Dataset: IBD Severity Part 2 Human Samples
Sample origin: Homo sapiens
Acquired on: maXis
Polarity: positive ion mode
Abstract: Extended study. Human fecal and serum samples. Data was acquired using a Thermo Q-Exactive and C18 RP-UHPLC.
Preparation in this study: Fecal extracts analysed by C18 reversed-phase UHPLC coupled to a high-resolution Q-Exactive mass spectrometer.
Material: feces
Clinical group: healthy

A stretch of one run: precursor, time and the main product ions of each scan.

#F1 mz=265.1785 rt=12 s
84.0803[22]
86.0960[33]
98.9774[16]
108.9614[81]
110.9594[28]
116.9881[16]
126.9716[61]
127.9734[16]
128.9702[23]
134.9980[18]
138.9723[33]
144.9823[44]
145.9837[15]
154.9672[33]
162.9933[100]
163.9943[27]
164.9913[26]
168.1011[16]
172.9779[38]
182.9624[50]
184.9606[15]
190.9883[65]
192.9870[18]
200.9727[42]
212.1282[21]
218.9833[88]
219.9855[17]
220.9819[24]

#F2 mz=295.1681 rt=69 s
86.0981[7]
112.9228[8]
120.0817[14]
127.0085[11]
136.0622[100]
137.0652[8]
140.9162[5]
214.9192[6]

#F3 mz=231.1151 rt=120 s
84.9588[8]
91.0534[6]
103.0528[4]
115.0530[7]
116.0589[5]
117.0570[17]
118.0650[8]
118.8410[3]
128.0480[7]
129.0704[3]
130.0632[34]
131.0712[8]
141.0693[5]
142.0659[5]
143.0721[100]
144.0780[15]
146.0612[8]
154.0645[8]
155.0698[7]
156.0801[34]
157.0893[4]
158.0958[57]
159.0971[6]
167.0730[13]
168.0783[29]
169.0837[8]

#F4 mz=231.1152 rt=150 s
84.9609[6]
115.0499[5]
117.0588[8]
118.0679[8]
119.0677[7]
130.0659[12]
131.0502[7]
143.0729[100]
144.0769[14]
154.0654[13]
156.0817[13]
157.0861[13]
158.0955[85]
167.0733[17]
168.0797[19]
169.0851[13]
170.0570[6]
172.0718[6]

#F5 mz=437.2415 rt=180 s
110.0692[100]
111.0471[65]
114.0592[42]
114.0987[42]
116.0728[55]
120.0843[58]
121.0862[54]
129.1013[70]
184.0690[49]
242.1173[51]
316.1525[58]
375.1899[45]

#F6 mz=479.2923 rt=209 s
70.0644[5]
83.0587[20]
84.0431[10]
84.0795[12]
85.0849[5]
110.0699[8]
120.0816[8]
125.0702[100]
126.0704[5]
130.0849[6]
137.0573[12]
163.1002[4]
168.1047[14]
180.1001[22]
207.8242[5]
208.1108[5]
213.1185[5]
260.1252[19]
277.1182[5]
288.1983[6]
300.0995[8]
319.1638[5]
340.2000[9]
344.1751[5]
354.9765[5]
400.2276[11]
401.2282[8]
408.2025[5]

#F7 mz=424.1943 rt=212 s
84.0814[9]
120.0776[7]
124.0763[23]
125.0779[4]
130.0685[4]
130.0854[7]
137.0594[8]
139.0045[6]
148.1168[5]
162.0926[8]
180.1013[100]
181.1057[20]
206.1136[7]
208.0942[5]
303.1681[12]

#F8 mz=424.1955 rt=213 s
84.0811[7]
120.0797[10]
124.0738[13]
130.0857[7]
168.1010[6]
180.1014[100]
181.1047[10]
213.0188[5]
244.9464[5]
303.1678[11]
331.2107[8]

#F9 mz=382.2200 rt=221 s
110.0592[15]
110.0778[5]
120.0771[5]
124.0768[6]
137.0601[8]
138.0930[11]
162.0888[5]
168.0978[5]
179.0993[6]
180.1018[100]
181.1042[7]
234.0565[5]
303.1241[5]

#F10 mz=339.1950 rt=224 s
81.0326[5]
125.0850[7]
136.0760[10]
157.0720[5]
164.0693[100]
165.0734[10]
166.0829[6]
180.1020[8]
182.0798[27]
323.1221[5]

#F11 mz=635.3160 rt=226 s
180.1017[9]
217.1176[3]
278.9225[3]
307.0965[3]
332.0088[2]
343.1645[100]
344.1695[32]
345.1688[5]
449.9522[3]
466.2285[4]
467.2393[6]
468.2501[3]
510.2116[4]
539.1995[2]
545.2272[3]
582.2953[3]
622.0234[3]
633.2830[2]

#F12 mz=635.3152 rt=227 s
180.1044[9]
196.0114[4]
206.0783[4]
303.1755[4]
321.2068[5]
343.1637[100]
344.1703[38]
369.2328[4]
462.7558[4]
467.2384[9]
468.2441[6]
510.2265[9]
511.2317[5]
512.2212[4]
541.6125[4]
622.0189[5]
633.3295[9]
635.3069[28]

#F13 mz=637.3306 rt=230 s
343.1647[37]
344.1726[100]
345.1766[25]
346.1740[3]
468.2477[3]
469.2578[22]
470.2596[7]
512.2368[11]
513.2417[3]
635.3085[2]
637.3233[35]

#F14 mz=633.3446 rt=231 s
133.0856[6]
180.0993[10]
253.1337[6]
343.1645[12]
344.1734[24]
374.2246[6]
469.2567[29]
510.2368[7]
512.2359[27]
513.2418[10]
581.6486[5]
610.1174[7]
630.3358[22]
630.8387[14]
633.3381[100]

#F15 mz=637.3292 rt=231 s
131.0687[2]
136.0760[3]
180.1008[6]
299.1021[2]
329.1490[3]
343.1654[42]
344.1739[100]
345.1771[25]
346.1795[4]
468.2525[3]
469.2550[17]
470.2575[6]
471.2659[3]
512.2380[12]
513.2448[8]
579.1884[4]
633.3526[2]
633.8368[7]
634.3391[11]
637.3218[40]

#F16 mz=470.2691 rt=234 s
84.0802[3]
110.0703[14]
114.1042[4]
148.0724[3]
150.0989[3]
156.0743[22]
166.0858[12]
167.0935[3]
180.1014[9]
182.0925[4]
229.0531[3]
239.0524[3]
240.1744[3]
272.1511[4]
285.1631[8]
320.1463[3]
327.1727[3]
331.1286[3]
343.1700[4]
344.1730[21]
345.1801[100]
346.1861[12]
368.0462[3]
384.9577[3]
405.2173[3]
468.2563[3]
468.3066[7]
470.2700[8]

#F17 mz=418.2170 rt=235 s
106.0678[3]
120.0821[3]
121.0819[2]
131.0705[2]
180.1011[4]
189.0295[3]
191.0601[2]
207.0267[3]
217.0942[3]
227.0746[2]
234.1157[4]
235.1205[13]
247.1198[2]
249.1384[14]
250.1445[3]
293.1244[2]
294.1365[100]
295.1400[31]
296.1455[5]

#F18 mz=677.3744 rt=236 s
89.0589[40]
133.0841[58]
166.0914[36]
180.0977[37]
213.1248[32]
639.3064[31]
665.3000[30]
674.3481[46]
674.8652[100]

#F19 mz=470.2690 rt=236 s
83.0843[6]
110.0704[14]
121.0926[4]
126.0912[6]
156.0752[17]
166.0829[10]
180.1009[11]
181.1030[8]
192.1117[5]
237.1551[4]
285.1594[5]
303.1839[6]
309.1656[4]
321.7550[5]
329.1605[5]
343.1585[4]
344.1823[5]
345.1813[100]
346.1853[27]
468.3059[5]
470.2637[34]

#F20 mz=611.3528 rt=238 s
137.0566[3]
138.0927[4]
180.1050[3]
181.0982[3]
301.1542[11]
329.1459[5]
343.1669[31]
344.1721[30]
345.1760[9]
384.1933[3]
395.2198[3]
423.1647[4]
424.1742[3]
430.3466[3]
466.2330[7]
467.2429[7]
468.2510[100]
469.2506[31]
470.2603[7]
486.2602[8]
593.3315[47]
594.3285[20]

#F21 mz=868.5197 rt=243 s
383.9062[92]
437.1724[100]

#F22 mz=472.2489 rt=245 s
124.0768[4]
168.0654[9]
168.1026[2]
180.1021[100]
181.1054[11]
303.1684[12]
304.1804[3]
330.1441[2]
347.1591[11]
348.1611[5]

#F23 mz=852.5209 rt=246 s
180.1039[6]
187.1447[7]
404.1654[6]
681.2236[7]
740.2084[5]
744.7066[6]
852.5134[100]

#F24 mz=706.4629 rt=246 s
180.0995[5]
383.6628[2]
409.1239[3]
482.2812[3]
534.1956[6]
535.2028[3]
536.2029[6]
545.6528[2]
562.5947[3]
567.1613[3]
622.0436[2]
631.3057[4]
644.0169[7]
659.2683[3]
660.2817[4]
704.3799[4]
706.4540[100]

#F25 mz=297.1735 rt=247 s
83.0856[43]
84.9578[9]
96.0804[18]
106.0631[19]
108.0814[8]
110.0595[8]
120.0832[13]
124.0758[64]
125.0830[29]
126.0908[67]
136.0757[22]
164.0700[35]
170.0796[12]
180.1048[9]
211.1232[16]
212.1265[13]
223.0954[9]
225.1381[17]
226.1414[9]
232.9281[11]
247.0922[10]
269.1293[16]
270.1376[19]
271.1468[37]
283.1455[12]
284.1483[13]
285.1584[100]
286.1624[19]

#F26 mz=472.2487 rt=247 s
124.0739[3]
137.0594[3]
138.0899[5]
168.0661[5]
180.1016[100]
181.1057[10]
182.1127[3]
303.1715[8]
315.0433[3]
343.1669[3]
345.1667[3]
346.1753[2]
347.1607[12]
348.1611[3]
470.3201[3]

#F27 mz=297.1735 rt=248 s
83.0858[59]
108.0812[18]
124.0761[31]
125.0833[35]
126.0905[93]
152.0694[23]
160.0713[11]
163.0815[9]
164.0690[17]
166.0854[49]
167.0910[11]
178.0851[12]
180.1003[45]
211.1245[30]
212.1261[17]
232.9285[11]
267.1461[11]
269.1321[14]
270.1317[11]
271.1395[29]
272.1502[16]
283.1669[12]
285.1602[100]
286.1612[12]

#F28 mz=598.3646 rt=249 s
166.0859[3]
345.1809[47]
346.1835[12]
470.2652[100]
471.2685[33]
472.2711[6]
595.3492[71]
596.3524[34]

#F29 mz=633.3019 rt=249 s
137.0579[5]
137.1029[4]
343.1303[4]
344.1726[6]
345.1841[5]
360.1376[5]
381.1122[4]
383.1313[19]
384.1328[9]
401.1390[42]
402.1454[16]
406.0707[4]
462.2046[4]
463.1276[4]
470.2563[9]
506.2007[12]
508.2136[100]
509.2144[27]
510.2126[8]
512.2051[7]
524.2045[6]
526.2281[16]
527.2243[7]
530.1942[6]
595.3457[7]
596.3561[4]
631.2787[7]
633.2965[58]

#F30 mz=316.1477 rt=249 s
83.0850[100]
84.0890[16]
126.0894[72]
134.1017[12]
194.1278[11]
218.0489[23]
224.0606[33]
236.0599[20]
242.0691[57]
250.0728[13]
254.0718[27]
272.0788[14]

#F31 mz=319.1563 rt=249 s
83.0852[89]
110.0586[17]
124.0737[18]
125.0831[24]
126.0913[100]
127.0875[17]
134.0957[12]
180.0984[15]
182.0508[14]
191.0610[14]
198.9659[12]
206.0484[33]
207.0515[15]
218.0530[21]
224.0575[28]
234.1116[13]
236.0586[33]
242.0734[13]
249.1656[14]
254.0740[25]
257.1733[16]
271.1349[12]
272.0842[13]
287.1535[17]

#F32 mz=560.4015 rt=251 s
137.0556[7]
166.0848[10]
180.1028[19]
254.0496[5]
288.1773[6]
417.2408[5]
489.0435[5]
560.3973[100]

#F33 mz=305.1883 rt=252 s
107.0742[3]
120.0811[17]
121.0880[11]
138.0904[3]
162.0914[8]
163.0929[2]
180.1015[100]
181.1048[10]
182.1044[2]

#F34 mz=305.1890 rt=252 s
107.0728[2]
120.0804[25]
121.0879[17]
122.0911[3]
138.0908[4]
162.0919[8]
180.1013[100]
181.1042[15]

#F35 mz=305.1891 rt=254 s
84.9587[3]
120.0806[36]
121.0884[32]
122.0916[11]
138.0890[3]
162.0916[11]
180.1010[100]
181.1033[11]
182.1041[2]

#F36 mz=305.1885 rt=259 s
84.0856[5]
120.0806[13]
121.0878[13]
134.0969[5]
162.0901[12]
180.1015[100]
181.1060[8]
202.9537[5]
212.9488[5]

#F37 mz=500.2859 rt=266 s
98.0948[5]
137.0600[4]
180.1004[6]
232.9032[4]
288.1317[4]
380.3318[100]
381.3337[39]
500.2811[99]

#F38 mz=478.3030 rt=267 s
110.0586[5]
130.0626[6]
135.1157[5]
180.1010[11]
302.1357[5]
318.1180[4]
328.0854[7]
354.2096[5]
380.3301[100]
381.3336[47]
382.3546[6]
398.3422[37]
399.3397[7]
478.2972[23]

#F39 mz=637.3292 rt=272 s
156.0729[5]
162.0917[6]
180.1012[100]
181.1034[22]
283.1448[6]
287.1355[6]
298.0427[6]
303.1747[38]
304.1706[10]
325.1660[6]
329.1473[17]
343.1672[20]
347.1601[62]
348.1691[23]
396.4798[6]
514.2006[7]

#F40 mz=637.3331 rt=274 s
180.1014[100]
181.1018[9]
202.0860[12]
203.0857[13]
204.0669[6]
206.0772[7]
262.1185[5]
301.1536[5]
303.1696[26]
304.1724[16]
327.1716[6]
330.1497[7]
331.1619[71]
332.1610[9]
343.1655[13]
345.1521[10]
347.1580[20]
349.1776[8]
386.1792[5]
431.1936[5]
468.2395[6]
469.2511[6]
483.2587[7]
512.2460[6]
635.3466[16]

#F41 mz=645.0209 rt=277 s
180.1033[49]
275.1701[21]
291.1679[26]
293.1875[20]
303.1696[26]
315.1393[20]
331.1641[24]
402.1595[24]
415.1846[20]
498.2204[19]
518.2466[40]
627.3325[26]
643.3260[100]
645.0131[45]

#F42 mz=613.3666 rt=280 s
126.0909[4]
138.0860[2]
180.1009[100]
181.1056[17]
305.1842[13]
319.1577[3]
470.2672[3]

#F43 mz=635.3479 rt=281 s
139.0753[4]
148.0710[5]
166.0872[4]
180.1020[100]
181.1057[7]
202.0833[4]
206.0780[3]
301.1372[3]
305.1912[4]
327.1690[10]
329.1448[5]
331.1638[37]
332.1691[3]
341.1396[3]
347.1590[34]
348.1600[6]
409.6826[3]
416.1504[3]
417.1671[3]
470.2620[15]
508.0056[3]
512.2241[3]
633.3320[4]

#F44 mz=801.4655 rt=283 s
148.1128[7]
179.1262[4]
180.1035[9]
209.1288[16]
291.1701[13]
303.1694[100]
304.1719[13]
374.2126[11]
387.2120[9]
498.7809[4]
499.2888[21]
511.2881[88]
512.2915[19]
676.3622[10]
677.3820[5]

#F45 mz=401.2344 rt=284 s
124.0744[32]
133.9721[7]
134.0952[6]
148.1109[19]
149.1153[9]
166.0858[76]
180.1019[100]
181.1050[12]
200.1270[13]
254.1516[6]
276.1455[36]
291.1744[6]
303.1695[22]
304.1710[12]
305.2393[6]
342.1886[6]
343.2100[6]
374.2060[30]
375.2057[11]
387.2136[63]
388.2274[8]
398.3379[13]

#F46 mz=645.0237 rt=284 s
166.0850[35]
180.1021[100]
303.1750[54]
305.1844[98]
306.1867[52]
485.2389[33]
498.2256[28]
500.2254[33]
518.2458[25]
519.2593[23]
553.2792[34]
643.3229[52]

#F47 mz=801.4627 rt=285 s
148.1113[14]
180.1030[10]
181.1031[5]
192.1010[4]
209.1289[8]
210.1310[12]
270.3264[4]
291.1685[9]
303.1673[82]
304.1760[21]
305.1847[6]
374.2048[19]
375.2147[6]
386.2007[5]
387.2102[20]
388.2218[6]
389.2238[5]
492.1952[3]
499.2904[33]
500.3042[8]
501.3120[5]
511.2914[100]
512.2897[25]
513.2931[6]
676.3696[8]
677.3652[4]

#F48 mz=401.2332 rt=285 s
148.1114[6]
166.0858[11]
168.1009[4]
180.1011[22]
181.1074[3]
276.1467[4]
303.1706[3]
387.2173[10]
388.2234[5]
398.3427[100]
399.3450[74]

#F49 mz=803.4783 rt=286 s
148.1078[11]
165.1367[5]
180.1008[25]
181.1048[2]
209.1292[17]
210.1305[6]
291.1738[14]
292.1814[2]
303.1695[100]
304.1742[9]
305.1848[15]
306.1861[2]
374.2083[19]
375.2097[4]
387.2124[11]
388.2200[6]
499.2893[27]
500.2953[5]
501.3029[9]
502.3116[3]
511.2931[95]
512.2947[19]
513.3068[47]
514.3137[19]
515.3085[7]
676.3818[3]
678.3947[4]
679.3805[3]

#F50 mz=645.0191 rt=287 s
131.9760[21]
180.1038[100]
275.1790[21]
303.1664[42]
305.1887[59]
351.2188[43]
367.0956[23]
445.9726[21]
499.2174[21]
511.2896[23]
627.2573[24]
643.3267[36]
645.0164[43]

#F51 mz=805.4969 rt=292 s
148.1129[11]
149.1166[3]
165.1376[3]
180.1020[58]
181.1037[8]
192.0998[3]
209.1280[32]
210.1314[4]
293.1833[7]
294.1929[3]
303.1695[2]
305.1855[51]
306.1887[9]
388.2235[11]
389.2373[3]
501.3072[30]
502.3106[8]
513.3088[100]
514.3114[25]
515.3181[6]
597.3765[2]
